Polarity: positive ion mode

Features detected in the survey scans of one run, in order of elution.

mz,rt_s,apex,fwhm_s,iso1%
186.962,20,4.6e1,4,-
118.948,20,4.5e1,24,-
186.964,36,4.6e1,20,-
118.947,36,4.4e1,15,-
143.965,37,4.8e1,19,-
112.116,41,5.8e1,5,-
129.143,42,6.8e1,5,-
105.008,43,6.8e1,4,-
133.004,43,5.5e1,4,-
114.993,43,1.8e2,4,-
151.041,43,1.8e2,4,-
224.997,43,1.7e2,4,-
426.901,43,1.6e2,4,-
640.883,43,1.5e2,3,-
263.939,43,1.4e2,3,24
268.953,43,1.4e2,3,-
638.886,43,1.2e2,3,-
654.859,43,1.1e2,3,-
442.878,43,1.1e2,3,-
656.862,43,9.5e1,3,-
183.970,43,9.3e1,4,-
222.915,43,9.3e1,4,-
270.950,43,7.2e1,3,-
100.028,43,7.2e1,4,-
123.046,43,6.9e1,4,-
238.891,43,6.6e1,3,-
153.957,43,5.9e1,4,-
110.270,43,5.5e1,3,-
255.946,43,5.3e1,3,-
399.910,43,5.2e1,3,-
416.881,43,4.8e1,4,-
458.854,43,4.8e1,3,-
658.858,43,4.4e1,3,-
444.879,43,4.3e1,3,-
225.994,44,1.9e2,3,22
128.024,44,1.8e2,4,-
202.978,44,1.3e2,4,-
639.882,44,1.2e2,4,-
149.960,44,1.2e2,4,-
201.981,44,1.1e2,4,-
384.929,44,1.1e2,3,-
641.878,44,8.4e1,3,-
216.954,44,7.8e1,3,-
224.912,44,7.3e1,4,-
427.898,44,7.1e1,2,-
385.920,44,6.4e1,3,-
429.873,44,5.7e1,4,-
226.911,44,5.4e1,4,-
152.045,44,4.4e1,3,-
105.968,44,4.3e1,4,-
151.958,44,7.5e1,4,-
328.903,44,7.1e1,4,-
314.926,44,5.9e1,4,-
124.927,47,1.9e2,4,-
1052.443,47,1.7e2,3,-
1095.422,47,8.3e1,3,-
374.814,48,1.2e2,3,-
922.511,48,1.1e2,4,-
1042.433,48,1.1e2,2,-
708.589,48,2.0e2,2,-
196.055,49,1.8e2,3,-
222.036,49,1.2e2,2,-
322.979,50,8.1e1,3,-
167.028,50,7.6e1,3,-
642.966,51,4.5e1,4,-
101.073,51,4.2e1,2,-
174.900,51,1.4e2,6,-
104.360,51,1.3e2,2,-
104.405,51,9.7e1,2,-
102.057,52,1.1e2,4,-
252.024,52,5.6e1,3,-
247.063,52,5.3e1,4,-
120.071,52,5.0e1,4,-
189.140,52,4.2e1,3,-
149.070,52,5.3e1,2,-
564.219,53,1.7e2,3,-
591.046,53,1.2e2,3,-
157.104,54,4.3e1,2,-
605.026,54,5.2e1,3,-
310.826,54,5.2e1,3,-
302.033,55,1.3e2,2,-
265.023,55,5.2e1,3,-
427.098,55,1.7e2,2,-
203.158,56,9.3e1,2,-
360.155,56,1.9e2,2,-
739.157,56,1.8e2,4,38
885.245,56,1.7e2,3,-
476.170,56,1.3e2,3,-
1125.329,56,1.1e2,3,-
652.230,56,1.1e2,2,-
1227.351,56,1.0e2,2,-
712.692,56,8.4e1,2,-
475.180,56,8.2e1,3,-
133.065,56,6.6e1,5,-
109.033,56,6.0e1,4,-
449.173,56,5.7e1,3,-
263.094,56,5.6e1,6,-
115.044,56,5.4e1,3,-
163.064,57,1.9e2,3,-
441.103,57,1.6e2,2,-
124.043,57,1.6e2,2,-
365.109,57,1.5e2,4,-
541.133,57,1.3e2,2,43
196.053,57,9.9e1,3,-
302.137,57,9.3e1,2,-
358.105,57,9.1e1,3,-
348.075,57,8.2e1,2,-
610.216,57,7.8e1,2,-
225.022,57,5.4e1,3,-
129.024,57,5.3e1,8,-
197.054,57,4.9e1,2,-
1179.258,57,4.9e1,3,-
261.045,57,1.7e2,5,-
837.134,57,1.4e2,4,39
377.053,57,1.1e2,3,-
337.096,57,9.3e1,3,-
738.144,57,9.0e1,4,-
289.094,57,8.4e1,4,-
249.043,57,8.0e1,5,-
1163.286,57,7.6e1,3,-
476.014,57,7.4e1,4,-
836.121,57,5.9e1,3,-
577.108,57,4.3e1,4,-
396.056,58,1.4e2,3,-
397.055,58,8.5e1,7,-
513.971,58,6.1e1,4,-
702.072,58,5.6e1,3,-
573.078,58,5.5e1,5,-
264.031,58,4.3e1,7,-
517.006,59,1.6e2,4,-
230.995,59,1.6e2,12,-
176.122,59,5.1e1,6,-
495.019,60,1.2e2,8,-
276.000,61,4.2e1,7,-
130.090,61,1.2e2,11,-
275.995,61,4.4e1,8,-
482.110,62,1.8e2,15,-
131.040,63,6.1e1,15,-
483.116,63,4.4e1,8,-
175.029,64,4.2e1,6,-
364.993,67,5.2e1,5,-
363.983,67,5.3e1,12,-
364.986,69,4.6e1,8,-
406.995,71,1.0e2,5,-
256.087,71,9.4e1,6,-
405.988,71,7.8e1,5,-
141.023,72,2.0e2,7,7
124.043,72,9.0e1,5,-
129.023,72,6.3e1,6,-
477.963,75,4.6e1,3,-
182.035,76,6.9e1,3,-
219.102,77,5.5e1,3,-
162.080,77,4.1e1,4,-
337.097,78,6.9e1,3,-
115.044,78,5.0e1,3,-
131.098,78,4.9e1,3,-
302.139,78,1.1e2,4,-
146.096,78,1.0e2,3,-
348.068,78,7.8e1,3,-
277.038,78,5.9e1,7,-
307.084,79,5.1e1,3,-
377.053,80,4.5e1,3,-
128.954,81,4.1e1,17,-
162.028,82,8.0e1,4,-
338.105,83,6.7e1,6,-
346.053,84,7.0e1,10,-
362.016,84,5.6e1,8,-
277.041,85,5.3e1,4,-
133.036,86,1.3e2,6,-
616.178,86,6.7e1,6,59
104.057,86,5.9e1,4,-
291.073,86,5.2e1,7,-
155.981,86,4.7e1,4,-
705.080,87,1.3e2,7,29
669.096,87,5.8e1,8,-
668.093,87,5.3e1,6,-
311.101,87,7.9e1,9,-
308.370,87,6.2e1,5,-
180.055,87,5.9e1,7,-
1006.201,87,5.3e1,5,50
290.087,87,5.2e1,10,-
234.061,87,4.1e1,6,-
664.117,88,1.8e2,8,43
162.027,88,1.6e2,7,-
340.087,88,1.5e2,10,20
1004.219,88,9.3e1,5,39
721.049,88,8.7e1,7,35
330.125,88,4.6e1,8,-
1028.119,88,4.2e1,5,-
1023.150,88,4.2e1,7,-
745.142,90,4.8e1,2,-
231.104,91,4.6e1,7,-
358.104,93,1.0e2,5,-
196.053,93,1.4e2,6,-
333.003,95,1.5e2,11,-
304.048,95,7.1e1,5,27
318.046,96,1.6e2,9,-
280.092,96,8.4e1,8,-
360.047,97,4.4e1,8,-
304.052,97,7.0e1,9,-
413.969,97,6.9e1,8,-
292.093,98,5.2e1,8,-
211.971,101,1.7e2,8,-
326.972,101,1.6e2,5,-
228.975,101,1.5e2,7,-
130.054,101,1.4e2,7,-
298.020,101,8.2e1,6,-
285.946,101,6.5e1,4,-
256.971,102,6.9e1,6,-
228.012,102,5.7e1,3,-
502.118,104,6.3e1,5,20
141.964,106,1.5e2,66,-
293.035,107,4.7e1,3,-
277.074,108,7.5e1,4,-
270.103,108,1.1e2,4,-
124.044,108,6.9e1,4,-
408.109,109,4.2e1,6,-
470.109,111,1.4e2,2,-
309.036,111,8.5e1,3,-
471.119,111,7.7e1,4,-
145.054,111,4.4e1,7,-
467.119,112,1.4e2,3,-
349.095,112,5.7e1,4,-
610.235,112,1.4e2,2,-
538.130,112,1.4e2,4,24
483.094,112,7.8e1,4,-
355.080,113,1.9e2,3,22
312.136,113,1.5e2,3,-
130.055,113,1.4e2,4,-
136.081,113,1.1e2,3,-
666.074,113,9.1e1,4,-
298.571,113,8.0e1,4,-
308.585,113,6.3e1,4,-
409.094,113,5.4e1,4,-
269.567,113,4.2e1,4,-
165.059,113,2.0e2,3,-
241.160,113,7.3e1,8,-
275.568,113,6.6e1,2,-
113.027,114,5.3e1,3,-
320.098,114,4.6e1,3,-
158.966,115,1.3e2,14,-
130.972,115,7.6e1,28,-
414.167,117,5.3e1,3,-
505.993,118,9.7e1,3,-
160.085,118,1.1e2,3,13
425.030,118,9.0e1,6,-
186.964,120,5.1e1,16,-
241.157,120,5.7e1,5,21
138.094,121,9.8e1,3,-
412.165,121,7.6e1,3,-
473.218,121,5.7e1,3,-
143.039,121,5.3e1,4,-
147.052,122,1.8e2,3,-
152.061,122,5.4e1,2,-
616.202,124,4.8e1,4,-
522.201,125,5.9e1,3,-
116.056,126,4.2e1,2,-
113.968,127,1.3e2,26,-
191.961,127,4.2e1,3,-
307.084,127,6.1e1,5,-
158.008,129,7.6e1,19,-
158.967,129,1.6e2,14,12
128.956,129,5.9e1,28,-
186.960,129,5.7e1,7,-
412.018,131,6.4e1,4,-
684.176,131,5.0e1,5,-
692.112,131,4.3e1,4,-
1095.111,132,1.6e2,5,-
931.059,132,9.3e1,4,47
1547.124,132,7.2e1,5,82
1097.113,132,6.8e1,6,90
1573.182,132,6.3e1,3,59
1517.162,132,5.8e1,5,-
1200.109,132,4.6e1,3,-
1225.153,132,4.3e1,5,-
1866.255,132,9.4e1,4,81
1787.802,132,8.8e1,3,178
1789.302,132,8.3e1,3,59
1466.151,132,8.2e1,5,137
1600.257,132,7.3e1,3,124
1973.803,132,6.5e1,3,-
1510.230,132,6.3e1,5,53
1828.284,132,6.1e1,3,-
1560.292,132,5.7e1,2,113
1934.346,132,5.2e1,2,-
1599.778,132,5.2e1,4,-
1706.338,132,5.0e1,3,121
1746.814,132,4.8e1,3,148
1746.309,132,4.8e1,3,148
1786.297,133,1.6e2,3,96
587.196,133,1.1e2,4,38
145.055,133,1.1e2,5,-
456.156,133,8.0e1,4,-
1974.309,133,5.1e1,3,-
1497.209,133,4.6e1,3,-
1839.224,133,4.2e1,4,118
764.122,133,5.6e1,6,-
1137.175,133,5.6e1,5,-
609.097,134,7.9e1,4,-
1437.208,134,5.0e1,5,-
1096.112,134,1.7e2,5,-
705.103,134,1.3e2,6,-
1144.104,134,1.1e2,7,47
590.028,134,9.1e1,6,-
1064.150,134,6.7e1,6,53
851.105,134,5.4e1,5,-
785.065,134,5.2e1,4,-
332.062,135,1.4e2,7,-
722.073,135,5.8e1,5,-
478.059,135,4.6e1,5,-
723.068,135,4.5e1,8,-
316.007,135,1.8e2,7,-
691.106,135,1.7e2,7,-
720.063,135,1.1e2,6,-
412.009,135,4.9e1,3,-
1018.173,136,1.1e2,2,46
318.064,136,1.1e2,5,-
323.070,136,8.9e1,4,-
348.022,137,1.5e2,6,-
426.969,137,5.1e1,5,-
113.968,139,1.4e2,14,13
286.144,140,5.8e1,5,-
174.100,141,1.3e2,3,-
520.008,141,1.2e2,3,-
439.046,141,9.2e1,3,-
325.145,141,4.3e1,4,-
141.964,143,1.2e2,13,-
824.175,143,5.5e1,3,-
151.084,143,4.8e1,2,-
191.038,144,7.5e1,2,-
594.151,144,6.4e1,2,-
208.065,144,6.4e1,4,-
163.044,144,4.6e1,4,-
294.110,144,4.6e1,4,-
211.086,145,1.2e2,3,-
508.151,145,1.1e2,3,-
514.159,146,1.9e2,2,-
552.179,146,1.0e2,4,-
530.150,146,5.3e1,3,-
125.027,147,9.8e1,2,-
359.013,147,7.7e1,2,-
138.060,147,9.1e1,2,-
186.965,147,5.8e1,11,-
130.972,148,8.5e1,14,-
247.136,148,8.4e1,3,-
128.956,148,6.3e1,14,15
158.007,148,8.2e1,10,-
508.150,150,8.4e1,3,-
750.046,151,7.8e1,3,-
127.043,151,4.8e1,4,-
752.073,151,4.3e1,3,-
223.059,151,4.2e1,3,-
312.084,151,1.7e2,4,-
868.998,151,1.6e2,3,42
602.074,151,1.5e2,2,-
408.052,151,1.4e2,3,-
329.098,151,1.3e2,2,-
330.091,151,1.2e2,3,-
626.003,151,8.3e1,3,-
886.024,151,8.2e1,5,-
867.998,151,7.8e1,4,-
1062.018,151,6.8e1,2,-
168.038,151,6.4e1,3,-
127.044,151,5.9e1,4,-
385.111,151,5.1e1,4,-
752.962,151,4.7e1,3,-
280.092,151,4.7e1,3,-
888.025,151,4.7e1,4,-
445.997,151,4.6e1,4,-
432.006,152,2.0e2,4,17
460.961,152,1.7e2,4,-
182.038,152,4.8e1,3,-
366.047,152,4.2e1,4,-
454.170,153,9.5e1,3,-
167.097,154,1.6e2,3,-
121.089,154,1.0e2,3,-
149.064,154,5.4e1,2,-
131.054,154,5.3e1,3,-
236.137,154,1.4e2,2,-
394.203,155,4.9e1,3,-
186.965,156,5.4e1,4,-
344.087,156,4.2e1,5,-
158.086,158,1.1e2,5,-
373.017,158,7.6e1,2,-
372.011,158,5.0e1,3,-
689.100,158,4.3e1,2,-
590.057,158,1.7e2,3,-
137.028,158,1.5e2,3,-
657.125,158,1.2e2,3,36
412.033,158,9.1e1,3,-
341.050,158,7.8e1,3,-
252.077,158,6.5e1,2,-
358.093,158,6.4e1,6,29
591.065,159,1.5e2,3,28
710.203,159,8.9e1,3,-
195.131,159,7.6e1,4,-
162.059,160,6.0e1,2,-
178.095,160,6.6e1,3,-
130.970,161,8.8e1,7,9
637.196,161,7.8e1,3,-
